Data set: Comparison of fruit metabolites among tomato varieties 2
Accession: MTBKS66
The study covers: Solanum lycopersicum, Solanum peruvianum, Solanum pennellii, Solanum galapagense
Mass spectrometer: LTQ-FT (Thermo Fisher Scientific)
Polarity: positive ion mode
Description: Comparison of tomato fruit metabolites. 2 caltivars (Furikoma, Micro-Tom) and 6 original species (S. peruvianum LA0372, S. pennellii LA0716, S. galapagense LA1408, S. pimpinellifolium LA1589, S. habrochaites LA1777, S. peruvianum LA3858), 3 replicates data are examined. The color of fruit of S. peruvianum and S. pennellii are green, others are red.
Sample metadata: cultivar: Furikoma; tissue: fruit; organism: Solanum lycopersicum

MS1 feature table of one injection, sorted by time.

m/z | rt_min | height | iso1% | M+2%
611.276 | 41.14 | 6.3e3 | - | -
377.046 | 41.17 | 8.3e3 | - | -
376.023 | 41.20 | 5.6e3 | - | -
757.563 | 41.20 | 4.2e3 | - | -
742.542 | 41.23 | 8.7e3 | - | -
143.118 | 41.23 | 8.0e3 | - | -
609.240 | 41.23 | 7.1e3 | - | -
810.955 | 41.23 | 5.8e3 | - | -
1119.735 | 41.26 | 2.9e4 | - | -
338.339 | 41.28 | 3.3e4 | - | -
935.652 | 41.28 | 6.7e3 | - | -
327.272 | 41.31 | 1.1e4 | - | -
235.176 | 41.34 | 7.0e3 | - | -
380.041 | 41.34 | 5.5e3 | - | -
339.346 | 41.37 | 5.0e4 | - | -
540.604 | 41.37 | 1.6e4 | - | -
142.098 | 41.37 | 1.5e4 | - | -
540.622 | 41.37 | 1.0e4 | - | -
786.585 | 41.37 | 6.6e3 | - | -
1124.644 | 41.37 | 6.1e3 | - | -
1102.667 | 41.37 | 4.9e3 | - | -
293.212 | 41.40 | 1.1e4 | - | -
311.995 | 41.40 | 8.5e3 | - | -
271.189 | 41.43 | 5.4e3 | - | -
760.468 | 41.43 | 3.9e3 | - | -
756.560 | 41.45 | 1.1e4 | - | -
381.036 | 41.51 | 2.0e4 | - | -
780.538 | 41.51 | 4.7e3 | - | -
236.178 | 41.53 | 3.8e3 | - | -
266.233 | 41.59 | 2.7e4 | - | -
540.956 | 41.59 | 7.0e3 | - | -
783.593 | 41.62 | 6.5e3 | - | -
811.404 | 41.64 | 1.4e4 | - | -
1101.661 | 41.64 | 6.3e3 | - | -
714.510 | 41.64 | 5.2e3 | - | -
309.998 | 41.67 | 1.9e4 | - | -
198.186 | 41.67 | 8.3e3 | - | -
818.416 | 41.73 | 1.3e4 | - | -
338.352 | 41.73 | 5.0e3 | - | -
381.036 | 41.76 | 2.2e4 | - | -
249.206 | 41.79 | 2.4e4 | - | -
540.939 | 41.79 | 1.4e4 | - | -
143.118 | 41.79 | 7.8e3 | - | -
1118.689 | 41.81 | 7.5e3 | - | -
541.612 | 41.81 | 6.5e3 | - | -
266.233 | 41.84 | 2.4e4 | - | -
394.330 | 41.90 | 1.0e4 | - | -
759.510 | 41.90 | 5.4e3 | - | -
782.542 | 41.93 | 1.8e4 | - | -
142.098 | 41.95 | 1.2e4 | - | -
376.050 | 41.95 | 7.4e3 | - | -
787.594 | 41.95 | 5.3e3 | - | -
143.118 | 41.98 | 9.1e3 | - | -
786.585 | 41.98 | 5.0e3 | - | -
540.604 | 42.01 | 1.6e4 | - | -
726.362 | 42.01 | 1.0e4 | - | -
541.276 | 42.01 | 6.2e3 | - | -
788.549 | 42.04 | 8.8e3 | - | -
812.548 | 42.07 | 1.7e4 | - | -
818.918 | 42.07 | 1.3e4 | - | -
1495.779 | 42.07 | 1.1e4 | - | -
470.358 | 42.07 | 9.7e3 | - | -
1101.663 | 42.07 | 8.5e3 | - | -
1118.688 | 42.07 | 8.0e3 | - | -
266.233 | 42.12 | 2.4e4 | - | -
1123.642 | 42.12 | 6.0e3 | - | -
1125.692 | 42.15 | 1.1e4 | - | -
813.550 | 42.15 | 9.2e3 | - | -
339.346 | 42.18 | 2.6e4 | - | -
309.998 | 42.21 | 1.9e4 | - | -
1120.736 | 42.21 | 1.1e4 | - | -
760.516 | 42.21 | 7.5e3 | - | -
611.277 | 42.21 | 4.8e3 | - | -
235.186 | 42.21 | 4.8e3 | - | -
378.040 | 42.24 | 4.2e4 | - | -
469.348 | 42.24 | 9.4e3 | - | -
726.322 | 42.24 | 8.8e3 | - | -
697.486 | 42.24 | 8.3e3 | - | -
780.539 | 42.24 | 8.3e3 | - | -
812.420 | 42.24 | 6.9e3 | - | -
756.575 | 42.24 | 5.5e3 | - | -
540.957 | 42.29 | 9.2e3 | - | -
1132.746 | 42.29 | 8.1e3 | - | -
398.762 | 42.29 | 6.7e3 | - | -
308.001 | 42.35 | 2.4e4 | - | -
541.617 | 42.35 | 1.0e4 | - | -
726.363 | 42.35 | 6.5e3 | - | -
309.999 | 42.38 | 1.9e4 | - | -
812.428 | 42.38 | 7.8e3 | - | -
810.439 | 42.43 | 6.8e3 | - | -
382.030 | 42.49 | 1.3e4 | - | -
540.939 | 42.49 | 1.1e4 | - | -
838.635 | 42.49 | 8.0e3 | - | -
610.263 | 42.49 | 6.5e3 | - | -
308.001 | 42.52 | 1.9e4 | - | -
1366.854 | 42.52 | 1.5e4 | - | -
810.940 | 42.52 | 1.2e4 | - | -
1132.747 | 42.55 | 8.4e3 | - | -
380.042 | 42.58 | 7.6e3 | - | -
742.545 | 42.61 | 1.5e4 | - | -
